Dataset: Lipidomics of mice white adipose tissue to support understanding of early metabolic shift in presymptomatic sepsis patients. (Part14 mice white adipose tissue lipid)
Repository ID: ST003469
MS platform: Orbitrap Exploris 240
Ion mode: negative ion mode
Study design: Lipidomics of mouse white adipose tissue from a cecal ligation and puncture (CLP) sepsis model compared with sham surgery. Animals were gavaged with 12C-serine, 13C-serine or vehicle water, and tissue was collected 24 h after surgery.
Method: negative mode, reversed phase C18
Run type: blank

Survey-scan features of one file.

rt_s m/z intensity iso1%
330 231.878 2.5e4 -
330 312.739 2.5e4 -
331 693.790 2.7e4 -
331 589.833 3.7e4 -
331 251.787 2.5e4 -
331 362.940 2.4e4 -
332 479.800 2.5e4 -
333 241.057 4.5e4 -
333 304.870 3.4e4 -
333 448.099 2.3e4 -
335 410.898 2.7e4 -
335 219.838 2.4e4 -
335 323.900 4.1e4 -
335 576.175 3.2e4 -
335 617.227 3.1e4 -
336 210.884 2.5e4 -
337 293.884 2.8e4 -
337 251.787 2.3e4 -
337 309.895 2.9e4 -
337 836.778 2.3e4 -
338 361.889 2.5e4 -
339 574.177 4.3e4 -
339 745.138 3.8e4 -
339 443.831 2.7e4 -
339 500.141 2.7e4 -
339 517.834 2.7e4 -
339 492.830 2.3e4 -
339 598.007 2.3e4 -
340 511.962 2.7e4 -
340 563.832 2.7e4 -
340 223.848 2.6e4 -
341 525.866 2.7e4 -
341 229.881 2.6e4 -
341 447.972 2.4e4 -
341 308.936 2.3e4 -
342 850.038 4.9e4 72
342 827.983 4.7e4 -
342 359.973 4.6e4 -
342 379.935 3.4e4 -
342 466.161 2.7e4 -
342 670.028 2.6e4 -
342 362.941 2.4e4 -
342 458.861 2.3e4 -
343 206.979 2.3e4 -
343 393.172 2.3e4 -
343 371.840 2.4e4 -
344 832.115 2.8e4 -
344 660.000 2.8e4 -
344 818.066 2.6e4 -
344 258.916 2.5e4 -
345 390.873 3.1e4 -
345 828.982 3.0e4 -
345 832.978 2.4e4 -
346 831.114 4.7e4 -
346 748.744 2.7e4 -
346 810.036 2.3e4 -
347 204.957 2.5e4 -
347 830.116 5.2e4 -
347 588.820 2.8e4 -
349 603.810 3.3e4 -
349 278.828 3.0e4 -
349 384.875 2.8e4 -
349 353.200 2.4e4 -
349 283.264 2.3e4 -
350 506.132 2.8e4 -
350 774.808 2.6e4 -
352 660.825 2.5e4 -
353 213.871 3.7e4 -
353 492.831 2.5e4 -
353 564.829 2.4e4 -
353 745.138 2.6e4 -
354 354.913 2.6e4 -
355 227.494 3.1e4 -
355 808.037 2.4e4 -
355 227.932 2.3e4 -
355 479.800 2.3e4 -
355 621.788 2.6e4 -
355 447.971 2.5e4 -
356 280.825 2.5e4 -
357 411.881 2.8e4 -
357 661.997 2.4e4 -
357 671.796 2.3e4 -
358 644.787 3.5e4 -
358 768.791 3.4e4 -
358 306.919 3.0e4 -
358 304.940 2.4e4 -
358 329.085 2.3e4 -
359 565.281 2.9e4 -
359 755.761 2.5e4 -
359 625.803 4.9e4 -
360 252.917 5.5e4 -
360 323.997 5.4e4 -
360 233.931 5.4e4 -
360 247.983 5.2e4 -
360 242.887 4.3e4 -
360 342.825 3.5e4 -
360 256.940 3.1e4 -
360 366.905 3.1e4 -
360 236.929 3.0e4 -
360 246.965 2.9e4 -
360 635.759 2.8e4 -
360 303.913 2.8e4 -
360 314.736 2.7e4 -
360 293.884 2.6e4 -
360 504.804 2.4e4 -
360 458.861 3.0e4 -
360 238.858 2.4e4 -
360 880.215 2.4e4 -
360 437.814 2.3e4 -
362 511.962 3.3e4 -
364 609.826 2.8e4 -
364 229.881 2.3e4 -
364 768.791 3.9e4 -
364 577.085 3.4e4 -
364 450.844 3.0e4 -
364 603.809 3.0e4 -
364 206.979 2.5e4 -
365 513.959 2.5e4 -
366 774.808 2.9e4 -
367 680.758 2.4e4 -
368 500.141 2.3e4 -
368 976.133 4.8e4 -
368 971.100 4.2e4 -
368 979.080 3.3e4 -
368 491.830 2.9e4 -
368 219.838 2.6e4 -
369 992.052 5.6e4 85
369 868.187 2.7e4 -
369 706.760 2.5e4 -
370 978.132 5.0e4 -
370 977.133 5.0e4 -
370 541.839 3.8e4 -
370 644.783 2.9e4 -
370 656.159 2.8e4 -
370 457.879 2.8e4 -
370 379.156 2.7e4 -
370 451.861 2.4e4 -
370 809.040 2.4e4 -
370 869.184 3.4e4 -
370 819.067 3.3e4 -
370 981.079 3.0e4 -
371 564.829 2.8e4 -
372 411.881 3.1e4 -
372 661.997 2.5e4 -
373 308.935 2.8e4 -
374 953.233 3.0e4 -
374 565.281 2.4e4 -
374 385.892 2.3e4 -
375 222.811 3.3e4 -
375 566.774 2.7e4 -
375 314.735 2.6e4 -
375 309.870 2.5e4 -
375 393.171 2.4e4 -
375 612.768 2.4e4 -
375 326.945 2.3e4 -
376 745.138 2.5e4 -
376 342.824 2.7e4 -
376 635.759 2.3e4 -
377 576.801 3.8e4 -
377 395.908 3.3e4 -
377 211.949 3.2e4 -
377 238.858 2.5e4 -
377 233.155 2.5e4 -
378 608.331 2.4e4 -
378 521.846 2.3e4 -
378 223.848 2.5e4 -
380 328.880 2.6e4 -
380 229.881 2.5e4 -
380 411.881 2.4e4 -
381 450.844 2.9e4 -
381 564.148 2.7e4 -
381 565.281 2.6e4 -
381 227.932 2.4e4 -
382 278.828 3.2e4 -
382 448.100 2.5e4 -
382 810.035 4.1e4 45
382 564.829 2.5e4 -
383 799.143 3.2e4 -
383 384.875 3.2e4 -
384 213.870 3.8e4 -
384 631.818 3.6e4 -
384 513.169 3.2e4 -
384 686.773 3.2e4 -
384 603.809 2.9e4 -
384 696.794 2.4e4 -
384 530.805 2.4e4 -
384 272.959 2.3e4 -
385 225.025 2.6e4 -
385 355.855 2.5e4 -
385 703.749 2.4e4 -
385 212.929 2.3e4 -
386 233.930 2.4e4 -
387 343.910 3.8e4 -
387 204.957 3.6e4 -
387 206.979 2.8e4 -
387 569.846 2.5e4 -
388 820.064 4.0e4 -
388 359.871 3.7e4 -
388 503.066 2.5e4 -
388 385.893 2.4e4 -
